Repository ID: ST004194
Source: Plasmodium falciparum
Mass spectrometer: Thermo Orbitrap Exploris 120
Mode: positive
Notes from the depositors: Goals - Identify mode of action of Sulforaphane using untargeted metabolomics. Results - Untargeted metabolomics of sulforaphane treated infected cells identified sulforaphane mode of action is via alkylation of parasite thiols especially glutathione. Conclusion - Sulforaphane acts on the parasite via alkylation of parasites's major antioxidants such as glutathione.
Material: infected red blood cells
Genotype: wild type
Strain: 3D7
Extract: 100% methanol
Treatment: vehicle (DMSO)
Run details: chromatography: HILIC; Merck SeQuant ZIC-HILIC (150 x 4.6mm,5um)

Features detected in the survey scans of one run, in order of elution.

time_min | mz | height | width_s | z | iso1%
5.09 | 239.139 | 2.3e5 | 44 | - | -
5.10 | 873.773 | 2.2e6 | 80 | - | -
5.12 | 945.774 | 3.8e5 | 51 | - | -
5.13 | 891.821 | 2.4e5 | 33 | - | -
5.15 | 950.817 | 1.1e6 | 84 | - | -
5.15 | 259.202 | 5.6e5 | 48 | - | -
5.15 | 90.746 | 5.6e5 | 13 | - | -
5.15 | 863.790 | 4.0e5 | 59 | - | -
5.15 | 845.740 | 3.9e5 | 78 | - | -
5.15 | 538.520 | 2.4e5 | 17 | - | -
5.16 | 850.786 | 2.0e6 | 89 | 1 | 66
5.16 | 720.554 | 1.4e6 | 64 | - | -
5.16 | 871.758 | 1.2e6 | 79 | - | -
5.16 | 904.831 | 1.1e6 | 84 | 1 | 58
5.16 | 823.758 | 4.2e5 | 28 | - | -
5.16 | 970.786 | 3.6e5 | 53 | - | -
5.16 | 760.220 | 3.6e5 | 40 | - | -
5.16 | 625.237 | 2.3e5 | 61 | - | -
5.18 | 848.770 | 2.1e6 | 83 | 1 | 60
5.18 | 926.816 | 1.5e6 | 75 | - | -
5.18 | 879.816 | 4.1e5 | 56 | - | -
5.18 | 775.640 | 3.6e5 | 24 | - | -
5.20 | 921.774 | 1.0e6 | 68 | - | -
5.20 | 90.522 | 9.4e5 | 15 | - | -
5.20 | 974.816 | 2.8e5 | 60 | - | -
5.20 | 636.666 | 2.5e5 | 13 | - | -
5.21 | 951.821 | 7.7e5 | 71 | 1 | 69
5.21 | 862.787 | 6.3e5 | 78 | - | -
5.21 | 90.055 | 2.6e5 | 24 | - | -
5.21 | 882.754 | 2.2e5 | 23 | - | -
5.23 | 895.757 | 8.3e5 | 60 | - | -
5.23 | 632.635 | 2.3e5 | 27 | - | -
5.24 | 927.821 | 8.4e5 | 72 | - | -
5.24 | 861.773 | 2.8e5 | 45 | - | -
5.26 | 953.835 | 3.2e5 | 53 | - | -
5.26 | 754.573 | 3.1e5 | 15 | - | -
5.26 | 864.800 | 3.0e5 | 67 | - | -
5.26 | 734.614 | 2.3e5 | 18 | - | -
5.27 | 869.742 | 3.3e5 | 69 | - | -
5.29 | 870.754 | 2.3e6 | 79 | - | -
5.29 | 81.045 | 2.3e6 | 5 | - | -
5.29 | 925.805 | 2.2e6 | 86 | - | -
5.29 | 923.789 | 1.9e6 | 72 | - | -
5.29 | 903.821 | 1.9e6 | 92 | - | -
5.29 | 87.401 | 1.1e6 | 13 | - | -
5.29 | 836.771 | 3.5e5 | 72 | - | -
5.29 | 841.577 | 3.4e5 | 38 | - | -
5.29 | 912.801 | 3.3e5 | 33 | - | -
5.30 | 878.809 | 1.1e6 | 79 | - | -
5.35 | 760.549 | 5.9e5 | 10 | - | -
5.35 | 854.575 | 4.6e5 | 53 | - | -
5.35 | 928.828 | 3.7e5 | 72 | - | -
5.36 | 948.801 | 1.0e6 | 79 | - | -
5.36 | 90.746 | 6.7e5 | 15 | - | -
5.38 | 910.786 | 3.3e5 | 67 | - | -
5.38 | 277.199 | 3.2e5 | 62 | - | -
5.39 | 705.590 | 1.1e6 | 18 | - | -
5.39 | 722.561 | 2.6e5 | 28 | - | -
5.41 | 84.846 | 4.0e5 | 7 | - | -
5.41 | 760.526 | 3.0e5 | 47 | - | -
5.41 | 887.790 | 2.6e5 | 21 | - | -
5.41 | 754.575 | 2.4e5 | 25 | - | -
5.42 | 276.196 | 1.5e6 | 59 | - | -
5.42 | 90.091 | 1.5e6 | 6 | - | -
5.42 | 847.759 | 6.5e5 | 72 | - | -
5.44 | 949.805 | 7.6e5 | 66 | - | -
5.44 | 852.792 | 5.2e5 | 63 | - | -
5.44 | 789.572 | 2.4e5 | 15 | - | -
5.44 | 149.023 | 2.3e5 | 21 | - | -
5.45 | 890.817 | 4.5e5 | 78 | - | -
5.47 | 815.564 | 3.5e5 | 53 | - | -
5.48 | 810.529 | 6.9e5 | 71 | - | -
5.50 | 144.982 | 2.4e6 | 13 | - | -
5.50 | 193.134 | 2.3e5 | 51 | - | -
5.52 | 813.547 | 1.7e6 | 80 | 1 | 46
5.53 | 87.401 | 9.2e5 | 11 | - | -
5.53 | 84.846 | 4.0e5 | 4 | - | -
5.53 | 384.221 | 2.7e5 | 49 | - | -
5.53 | 776.560 | 2.3e5 | 28 | - | -
5.56 | 90.091 | 1.4e6 | 12 | - | -
5.56 | 233.915 | 9.2e5 | 38 | - | -
5.58 | 838.560 | 1.1e6 | 86 | - | -
5.58 | 786.529 | 6.4e5 | 70 | 1 | 61
5.58 | 788.568 | 4.7e5 | 31 | - | -
5.58 | 811.531 | 4.5e5 | 46 | - | -
5.59 | 146.980 | 1.1e6 | 48 | - | -
5.59 | 80.025 | 3.5e5 | 69 | - | -
5.61 | 498.341 | 2.4e5 | 54 | - | -
5.64 | 84.846 | 3.9e5 | 15 | - | -
5.67 | 760.549 | 3.8e5 | 9 | - | -
5.67 | 401.248 | 3.1e5 | 25 | - | -
5.68 | 123.055 | 6.2e5 | 8 | - | -
5.68 | 414.260 | 4.4e5 | 25 | - | -
5.68 | 403.271 | 2.8e5 | 57 | - | -
5.68 | 904.590 | 2.6e5 | 72 | - | -
5.70 | 789.548 | 1.3e6 | 63 | - | -
5.70 | 836.543 | 1.0e6 | 74 | 1 | 57
5.70 | 114.066 | 2.7e5 | 51 | - | -
5.70 | 526.431 | 2.2e5 | 46 | - | -
5.70 | 87.841 | 2.2e5 | 66 | - | -
5.71 | 241.155 | 3.8e5 | 47 | - | -
5.74 | 762.529 | 1.3e6 | 70 | - | -
5.74 | 145.134 | 2.3e5 | 50 | - | -
5.76 | 383.218 | 1.1e6 | 48 | - | -
5.76 | 88.076 | 9.4e5 | 99 | - | -
5.76 | 497.337 | 7.0e5 | 55 | - | -
5.76 | 257.150 | 6.0e5 | 50 | - | -
5.76 | 761.517 | 2.5e5 | 31 | - | -
5.77 | 207.124 | 9.1e5 | 49 | - | -
5.77 | 278.212 | 2.3e5 | 22 | - | -
5.79 | 131.162 | 5.0e5 | 45 | - | -
5.80 | 340.260 | 1.0e6 | 12 | 2 | 31
5.80 | 215.175 | 9.6e5 | 41 | - | -
5.80 | 235.913 | 7.7e5 | 34 | - | -
5.82 | 402.268 | 1.6e6 | 55 | - | -
5.82 | 400.244 | 1.3e6 | 65 | - | -
5.82 | 365.207 | 5.9e5 | 57 | - | -
5.82 | 538.163 | 3.2e5 | 28 | - | -
5.82 | 336.181 | 2.6e5 | 17 | - | -
5.83 | 90.410 | 2.1e6 | 14 | - | -
5.83 | 84.622 | 2.0e6 | 20 | - | -
5.83 | 228.196 | 3.9e5 | 56 | - | -
5.83 | 243.207 | 3.5e5 | 36 | - | -
5.85 | 763.532 | 6.1e5 | 56 | - | -
5.86 | 881.594 | 2.4e5 | 54 | - | -
5.88 | 792.568 | 6.2e5 | 71 | - | -
5.88 | 776.543 | 2.3e5 | 41 | - | -
5.96 | 90.634 | 1.8e6 | 68 | - | -
5.96 | 760.640 | 1.2e6 | 5 | - | -
5.96 | 104.107 | 2.4e5 | 15 | - | -
5.97 | 706.595 | 7.6e5 | 30 | - | -
5.99 | 774.657 | 3.5e5 | 20 | - | -
5.99 | 476.307 | 3.0e5 | 13 | - | -
5.99 | 90.186 | 2.6e5 | 66 | - | -
6.02 | 827.700 | 1.4e6 | 79 | - | -
6.02 | 74.060 | 4.5e5 | 20 | - | -
6.02 | 613.182 | 3.4e5 | 43 | - | -
6.02 | 735.629 | 2.9e5 | 24 | - | -
6.03 | 733.623 | 1.7e6 | 45 | - | -
6.03 | 830.720 | 7.1e5 | 24 | - | -
6.03 | 815.647 | 3.6e5 | 12 | - | -
6.03 | 84.846 | 3.2e5 | 11 | - | -
6.03 | 438.379 | 2.4e5 | 48 | - | -
6.05 | 799.669 | 1.9e6 | 43 | 1 | 53
6.05 | 757.622 | 8.1e5 | 22 | - | -
6.05 | 790.680 | 4.4e5 | 45 | - | -
6.06 | 536.166 | 1.2e6 | 191 | - | -
6.06 | 612.182 | 7.3e5 | 94 | - | -
6.06 | 813.631 | 4.8e5 | 9 | - | -
6.06 | 703.534 | 4.4e5 | 16 | - | -
6.06 | 687.201 | 2.6e5 | 8 | - | -
6.08 | 839.700 | 1.3e6 | 110 | 1 | 58
6.08 | 773.654 | 7.5e5 | 37 | - | -
6.08 | 300.202 | 3.8e5 | 12 | - | -
6.09 | 843.732 | 1.8e6 | 46 | 1 | 56
6.09 | 717.591 | 1.7e6 | 25 | - | -
6.09 | 729.591 | 1.6e6 | 32 | 1 | 53
6.09 | 90.522 | 1.4e6 | 55 | - | -
6.09 | 90.746 | 1.2e6 | 39 | - | -
6.09 | 87.519 | 1.0e6 | 40 | - | -
6.09 | 627.433 | 9.4e5 | 57 | - | -
6.09 | 706.594 | 8.5e5 | 15 | 1 | 35
6.09 | 828.704 | 6.5e5 | 72 | - | -
6.09 | 87.631 | 4.6e5 | 39 | - | -
6.09 | 745.623 | 3.9e5 | 22 | - | -
6.09 | 81.290 | 3.4e5 | 21 | - | -
6.09 | 79.029 | 2.9e5 | 69 | - | -
6.09 | 833.708 | 2.5e5 | 10 | - | -
6.09 | 829.680 | 2.3e5 | 17 | - | -
6.11 | 90.634 | 2.1e6 | 11 | - | -
6.11 | 829.716 | 1.2e6 | 37 | - | -
6.11 | 78.287 | 1.2e6 | 21 | - | -
6.11 | 187.126 | 3.2e5 | 13 | - | -
6.11 | 229.191 | 2.7e5 | 9 | - | -
6.11 | 386.265 | 2.6e5 | 12 | - | -
6.11 | 90.857 | 2.4e5 | 35 | - | -
6.12 | 171.149 | 7.6e5 | 216 | - | -
6.12 | 831.695 | 5.9e5 | 15 | 1 | 45
6.12 | 758.626 | 3.2e5 | 35 | - | -
6.14 | 239.149 | 1.2e6 | 15 | - | -
6.14 | 441.344 | 1.2e6 | 10 | - | -
6.14 | 611.185 | 1.1e6 | 235 | - | -
6.14 | 718.593 | 7.7e5 | 22 | - | -
6.14 | 424.342 | 7.6e5 | 5 | - | -
6.14 | 862.625 | 6.9e5 | 8 | 1 | 61
6.14 | 243.170 | 6.2e5 | 9 | - | -
6.14 | 174.128 | 4.8e5 | 15 | - | -
6.14 | 256.175 | 4.4e5 | 11 | - | -
6.14 | 628.437 | 4.0e5 | 11 | - | -
6.14 | 655.276 | 3.6e5 | 5 | - | -
6.14 | 514.306 | 3.2e5 | 5 | - | -
6.15 | 202.217 | 1.0e6 | 9 | - | -
6.15 | 165.113 | 4.3e5 | 6 | - | -
6.15 | 114.091 | 4.0e5 | 48 | - | -
6.15 | 448.343 | 3.8e5 | 5 | - | -
6.17 | 195.123 | 1.7e6 | 8 | - | -
6.17 | 225.196 | 5.0e5 | 8 | - | -
6.18 | 702.544 | 1.3e6 | 6 | - | -
6.18 | 693.636 | 1.1e6 | 7 | - | -
6.18 | 230.248 | 8.1e5 | 9 | - | -
